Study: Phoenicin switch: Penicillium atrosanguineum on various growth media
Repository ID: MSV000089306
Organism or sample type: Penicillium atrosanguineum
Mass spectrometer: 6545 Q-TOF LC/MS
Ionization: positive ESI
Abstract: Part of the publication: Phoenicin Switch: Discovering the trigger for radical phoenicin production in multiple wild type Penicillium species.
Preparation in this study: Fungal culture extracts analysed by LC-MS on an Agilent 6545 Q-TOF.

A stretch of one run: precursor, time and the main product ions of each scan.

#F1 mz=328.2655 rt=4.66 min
75.026 | 506,
117.073 | 1000,
229.910 | 34,
286.218 | 291,
287.226 | 23,
328.266 | 845

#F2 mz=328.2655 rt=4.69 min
75.026 | 515,
109.100 | 49,
117.072 | 1000,
286.219 | 308,
328.267 | 656

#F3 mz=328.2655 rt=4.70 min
46.994 | 26,
75.026 | 1000,
117.072 | 262,
242.228 | 21,
286.219 | 235

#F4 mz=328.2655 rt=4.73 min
75.025 | 310,
117.073 | 1000,
286.219 | 230,
328.265 | 624

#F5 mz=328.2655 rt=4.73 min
57.068 | 45,
75.025 | 1000,
117.073 | 332,
242.229 | 30,
286.219 | 155

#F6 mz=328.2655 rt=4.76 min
75.026 | 625,
89.059 | 24,
117.072 | 1000,
242.229 | 43,
251.000 | 25,
286.220 | 453,
328.267 | 640

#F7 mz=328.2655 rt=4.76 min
57.068 | 23,
75.026 | 1000,
117.072 | 318,
286.220 | 229

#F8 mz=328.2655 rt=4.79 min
57.070 | 45,
75.026 | 1000,
117.074 | 358,
118.030 | 24,
286.218 | 121,
328.268 | 22

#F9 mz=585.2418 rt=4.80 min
144.063 | 27,
155.072 | 32,
177.094 | 31,
186.220 | 81,
196.097 | 41,
214.071 | 302,
233.117 | 18,
290.134 | 23,
306.130 | 46,
372.177 | 36,
410.198 | 29,
494.210 | 39,
567.235 | 210,
585.244 | 1000

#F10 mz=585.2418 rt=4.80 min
121.064 | 61,
150.090 | 108,
155.068 | 54,
158.045 | 56,
196.096 | 199,
214.072 | 1000,
214.123 | 59,
222.073 | 64,
278.104 | 61,
306.135 | 62,
390.153 | 59,
410.194 | 65,
567.236 | 217,
585.235 | 96

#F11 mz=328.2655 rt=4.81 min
75.026 | 520,
109.064 | 68,
117.073 | 1000,
286.221 | 205,
328.266 | 740

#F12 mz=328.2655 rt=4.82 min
43.054 | 31,
57.071 | 51,
75.026 | 1000,
85.102 | 37,
117.073 | 328,
242.229 | 39,
286.218 | 240

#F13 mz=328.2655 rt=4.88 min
75.026 | 1000,
115.075 | 20,
117.073 | 283,
120.045 | 26,
242.230 | 24,
286.219 | 262

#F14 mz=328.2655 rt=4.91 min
75.026 | 477,
117.073 | 1000,
120.044 | 26,
163.084 | 28,
286.218 | 308,
328.267 | 717

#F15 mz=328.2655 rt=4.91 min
75.026 | 1000,
85.102 | 22,
117.072 | 302,
242.230 | 29,
286.219 | 226

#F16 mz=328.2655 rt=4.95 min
75.026 | 441,
117.074 | 1000,
163.088 | 23,
286.219 | 353,
328.264 | 610

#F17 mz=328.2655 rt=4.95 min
43.054 | 21,
57.069 | 21,
72.079 | 28,
75.025 | 1000,
117.072 | 350,
118.033 | 27,
286.220 | 264

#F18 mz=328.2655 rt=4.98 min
75.026 | 653,
117.073 | 1000,
118.074 | 21,
286.220 | 199,
328.266 | 586

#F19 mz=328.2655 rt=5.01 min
75.026 | 714,
117.072 | 1000,
193.125 | 23,
286.220 | 389,
311.127 | 23,
328.266 | 830

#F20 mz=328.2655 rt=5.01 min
57.069 | 21,
75.025 | 1000,
105.030 | 21,
117.073 | 254,
242.229 | 37,
286.218 | 265

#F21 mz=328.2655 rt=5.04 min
75.026 | 409,
111.040 | 32,
117.072 | 1000,
286.220 | 255,
328.265 | 926

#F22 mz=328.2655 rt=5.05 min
57.068 | 27,
75.026 | 1000,
117.073 | 245,
286.219 | 256

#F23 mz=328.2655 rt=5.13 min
75.025 | 430,
117.073 | 1000,
246.041 | 46,
286.218 | 189,
328.266 | 808

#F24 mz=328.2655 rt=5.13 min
75.026 | 1000,
117.074 | 279,
118.030 | 22,
286.219 | 151

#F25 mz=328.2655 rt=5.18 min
75.026 | 607,
117.073 | 1000,
246.041 | 46,
286.219 | 255,
328.266 | 735

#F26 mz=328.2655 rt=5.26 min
75.025 | 585,
117.073 | 1000,
286.219 | 378,
328.266 | 944

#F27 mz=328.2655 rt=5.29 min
43.054 | 29,
75.026 | 490,
117.073 | 1000,
135.118 | 36,
237.114 | 33,
286.219 | 436,
328.266 | 648

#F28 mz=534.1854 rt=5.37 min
124.114 | 182,
163.044 | 248,
189.088 | 152,
234.048 | 327,
269.150 | 239,
295.098 | 145,
297.146 | 174,
313.117 | 641,
313.141 | 478,
339.101 | 447,
357.108 | 395,
357.130 | 224,
490.199 | 416,
534.185 | 1000

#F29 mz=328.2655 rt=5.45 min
75.026 | 1000,
101.073 | 21,
117.072 | 266,
242.229 | 30,
286.221 | 124

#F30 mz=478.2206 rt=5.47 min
137.059 | 94,
150.090 | 107,
196.096 | 154,
201.130 | 93,
222.077 | 94,
227.106 | 400,
245.116 | 244,
255.140 | 190,
265.124 | 116,
282.187 | 92,
283.133 | 491,
301.144 | 177,
460.210 | 467,
478.219 | 1000
